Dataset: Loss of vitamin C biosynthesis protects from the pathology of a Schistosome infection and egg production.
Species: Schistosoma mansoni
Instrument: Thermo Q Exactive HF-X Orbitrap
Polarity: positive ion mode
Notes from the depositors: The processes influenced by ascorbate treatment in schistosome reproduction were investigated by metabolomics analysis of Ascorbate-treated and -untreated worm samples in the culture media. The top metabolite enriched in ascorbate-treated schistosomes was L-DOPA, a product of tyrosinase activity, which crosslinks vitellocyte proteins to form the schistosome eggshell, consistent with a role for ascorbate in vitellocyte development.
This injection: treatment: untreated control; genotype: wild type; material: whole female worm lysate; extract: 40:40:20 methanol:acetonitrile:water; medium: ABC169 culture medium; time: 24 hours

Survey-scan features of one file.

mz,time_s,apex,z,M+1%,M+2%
117.102,637,6.6e4,-,-,-
158.153,637,5.7e4,-,-,-
156.073,638,2.6e5,-,-,-
152.070,638,1.2e5,-,-,-
137.065,638,5.7e4,-,-,-
160.901,639,1.2e5,-,-,-
82.052,639,1.1e5,-,-,-
109.101,639,7.8e4,-,-,-
93.044,640,2.1e5,-,-,-
819.144,640,1.9e5,-,-,-
118.110,640,1.0e5,-,-,-
155.081,640,9.4e4,-,-,-
265.111,640,7.5e4,-,-,-
104.992,640,7.3e4,-,-,-
212.102,641,1.5e5,-,-,-
255.157,641,1.2e5,-,-,-
590.424,641,1.0e5,-,-,-
170.092,643,4.8e5,-,-,-
194.117,643,3.4e5,-,-,-
118.088,643,2.1e5,-,-,-
818.944,643,2.0e5,-,-,-
157.073,643,2.0e5,-,-,-
130.159,643,1.3e5,-,-,-
819.445,643,9.1e4,-,-,-
216.122,643,7.8e4,-,-,-
239.148,643,7.7e4,-,-,-
120.080,643,6.7e4,-,-,-
259.021,644,2.2e6,1,5,-
299.013,644,4.7e5,-,-,-
156.113,644,1.6e5,-,-,-
818.078,644,1.1e5,-,-,-
818.843,644,1.1e5,-,-,-
150.112,644,9.3e4,-,-,-
276.047,644,8.9e4,-,-,-
111.044,644,8.6e4,-,-,-
118.089,644,8.1e4,-,-,-
333.168,644,7.8e4,-,-,-
87.044,644,7.4e4,-,-,-
155.154,644,7.2e4,-,-,-
167.081,644,6.9e4,-,-,-
145.097,644,4.9e4,-,-,-
98.984,645,5.3e5,-,-,-
487.994,645,3.0e5,-,-,-
481.986,645,2.2e5,-,-,-
984.832,645,1.8e5,-,-,-
503.967,645,1.6e5,-,-,-
320.995,645,1.4e5,-,-,-
314.987,645,1.2e5,-,-,-
507.026,645,1.1e5,-,-,-
466.012,646,7.4e5,1,11,-
152.056,646,5.0e5,-,-,-
277.031,646,4.3e5,-,-,-
294.057,646,2.2e5,-,-,-
749.738,646,1.5e5,-,-,-
336.968,646,1.4e5,-,-,-
820.802,646,1.0e5,-,-,-
749.823,646,9.8e4,-,-,-
195.112,647,2.7e5,-,-,-
172.116,647,1.0e5,-,-,-
112.050,647,8.5e4,-,-,-
213.015,648,9.9e4,-,-,-
140.010,648,9.7e4,-,-,-
654.058,650,1.1e5,-,-,-
206.991,651,5.3e4,-,-,-
502.000,652,5.4e5,-,-,-
522.930,652,1.3e5,-,-,-
109.028,652,1.2e5,-,-,-
114.073,652,8.7e4,-,-,-
193.001,652,8.2e4,-,-,-
293.097,652,7.6e4,-,-,-
148.096,652,7.1e4,-,-,-
94.929,652,6.3e4,-,-,-
213.094,652,5.8e4,-,-,-
484.974,653,1.9e6,1,11,-
239.105,653,4.1e5,-,-,-
130.086,653,3.3e5,-,-,-
547.970,653,3.3e5,1,27,-
506.956,653,3.0e5,-,-,-
528.937,653,1.0e5,-,-,-
212.164,653,7.2e4,-,-,-
107.060,653,5.9e4,-,-,-
112.075,653,4.8e4,-,-,-
506.943,654,2.8e5,-,-,-
199.038,654,1.1e5,-,-,-
909.937,654,1.0e5,-,-,-
279.092,654,8.9e4,-,-,-
97.028,654,8.5e4,-,-,-
264.011,654,7.9e4,-,-,-
143.081,654,7.5e4,-,-,-
183.061,655,1.0e5,-,-,-
899.385,655,7.7e4,-,-,-
81.070,655,7.1e4,-,-,-
234.076,656,1.1e6,-,-,-
181.028,656,9.8e5,-,-,-
165.050,656,9.5e5,-,-,-
84.081,656,5.7e5,-,-,-
212.101,656,1.6e5,-,-,-
222.054,656,1.1e5,-,-,-
206.077,656,1.0e5,-,-,-
544.912,656,6.3e4,-,-,-
331.044,656,5.4e4,-,-,-
189.073,656,5.2e4,-,-,-
215.016,658,1.1e6,-,-,-
208.169,658,1.7e5,-,-,-
779.332,658,1.5e5,-,-,-
817.807,658,1.5e5,-,-,-
271.181,658,1.1e5,-,-,-
236.997,659,6.3e5,-,-,-
230.989,659,2.4e5,-,-,-
256.029,659,1.6e5,-,-,-
407.029,659,1.3e5,-,-,-
316.050,660,3.0e5,-,-,-
297.055,660,2.4e5,-,-,-
275.024,660,2.3e5,-,-,-
297.006,660,1.1e5,-,-,-
505.972,660,1.1e5,-,-,-
268.945,660,9.7e4,-,-,-
226.179,661,2.4e5,-,-,-
70.066,661,2.4e5,-,-,-
505.959,661,1.3e5,-,-,-
331.006,661,1.2e5,-,-,-
749.653,661,1.1e5,-,-,-
451.005,661,9.7e4,-,-,-
857.164,661,9.6e4,-,-,-
199.107,661,7.9e4,-,-,-
819.047,661,7.2e4,-,-,-
315.066,661,5.9e4,-,-,-
115.086,662,2.0e6,-,-,-
70.065,662,1.3e6,-,-,-
483.990,662,6.8e5,1,10,-
252.971,662,4.4e5,-,-,-
857.368,662,1.5e5,-,-,-
749.821,662,1.1e5,-,-,-
258.980,662,9.8e4,-,-,-
204.994,662,8.4e4,-,-,-
243.026,663,3.3e5,-,-,-
714.724,663,1.5e5,-,-,-
193.133,663,1.1e5,-,-,-
274.953,663,1.0e5,-,-,-
195.122,663,9.3e4,-,-,-
999.321,663,8.0e4,-,-,-
821.077,664,1.3e5,-,-,-
313.175,664,7.1e4,-,-,-
298.186,666,1.9e5,-,-,-
97.076,666,1.4e5,-,-,-
225.042,666,7.0e4,-,-,-
779.610,667,1.9e5,-,-,-
156.073,667,1.7e5,-,-,-
167.048,667,1.2e5,-,-,-
779.877,667,1.1e5,-,-,-
225.383,667,9.3e4,-,-,-
116.094,668,1.0e5,-,-,-
88.021,668,8.6e4,-,-,-
82.065,668,5.9e4,-,-,-
746.096,669,1.7e5,-,-,-
857.267,669,1.1e5,-,-,-
127.039,669,1.1e5,-,-,-
309.093,669,8.0e4,-,-,-
152.070,670,7.7e4,-,-,-
406.144,671,9.7e4,-,-,-
248.058,671,9.5e4,-,-,-
111.091,671,8.2e4,-,-,-
590.423,671,6.7e4,-,-,-
124.039,672,9.1e4,-,-,-
114.073,672,9.1e4,-,-,-
167.081,672,8.1e4,-,-,-
82.052,672,7.4e4,-,-,-
869.028,674,1.1e5,-,-,-
194.153,674,8.9e4,-,-,-
777.866,674,8.1e4,-,-,-
95.085,674,6.5e4,-,-,-
384.966,675,2.0e5,-,-,-
362.984,675,1.8e5,-,-,-
400.939,675,1.4e5,-,-,-
70.066,675,1.3e5,-,-,-
225.015,675,1.1e5,-,-,-
406.947,675,9.9e4,-,-,-
178.058,675,7.5e4,-,-,-
203.060,675,7.5e4,-,-,-
322.992,676,9.4e5,1,9,-
341.002,676,3.4e5,-,-,-
477.181,676,1.7e5,-,-,-
156.073,676,1.5e5,-,-,-
212.101,676,1.1e5,-,-,-
899.686,676,1.1e5,-,-,-
422.921,676,9.0e4,-,-,-
315.079,676,8.6e4,-,-,-
269.106,676,6.2e4,-,-,-
714.556,677,1.6e5,-,-,-
230.149,677,7.3e4,-,-,-
714.806,678,1.7e5,-,-,-
212.089,678,1.0e5,-,-,-
213.123,678,8.8e4,-,-,-
225.042,678,8.2e4,-,-,-
769.151,678,7.4e4,-,-,-
90.055,679,2.6e6,-,-,-
373.097,679,9.6e4,-,-,-
369.248,681,1.7e5,-,-,-
818.080,681,1.6e5,-,-,-
779.698,681,1.3e5,-,-,-
